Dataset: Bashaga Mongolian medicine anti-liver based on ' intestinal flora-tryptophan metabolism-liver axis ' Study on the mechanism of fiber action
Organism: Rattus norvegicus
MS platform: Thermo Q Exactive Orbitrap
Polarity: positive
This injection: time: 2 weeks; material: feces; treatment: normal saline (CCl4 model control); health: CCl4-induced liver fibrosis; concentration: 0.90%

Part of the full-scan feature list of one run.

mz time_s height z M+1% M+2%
147.117 194 1.1e6 - - -
150.059 194 8.3e5 - - -
378.239 194 7.4e5 - - -
252.160 194 7.1e5 - - -
475.339 194 7.0e5 - - -
466.292 194 6.6e5 - - -
155.070 194 5.2e5 - - -
151.039 194 5.1e5 - - -
417.157 194 4.8e5 - - -
358.270 194 4.5e5 - - -
667.298 194 4.0e5 - - -
181.050 194 3.2e5 - - -
110.519 194 3.0e5 - - -
155.107 194 2.4e5 - - -
304.191 194 2.0e5 - - -
133.101 196 1.7e6 - - -
164.523 196 1.5e6 - - -
287.011 196 9.4e5 - - -
286.238 196 6.2e5 - - -
256.118 196 5.2e5 - - -
169.076 196 5.1e5 - - -
161.096 196 4.8e5 - - -
328.038 196 4.8e5 - - -
199.131 196 4.1e5 - - -
221.081 196 3.9e5 - - -
165.128 196 3.8e5 - - -
459.344 196 3.1e5 - - -
260.222 196 3.1e5 - - -
179.107 198 1.5e6 - - -
928.664 198 1.4e6 - - -
225.112 198 1.3e6 - - -
249.112 198 1.1e6 - - -
401.160 198 1.0e6 - - -
207.102 198 8.0e5 - - -
209.154 198 7.7e5 - - -
119.086 198 7.2e5 - - -
422.229 198 6.6e5 - - -
165.091 198 6.5e5 - - -
137.096 198 5.8e5 - - -
151.112 198 5.7e5 - - -
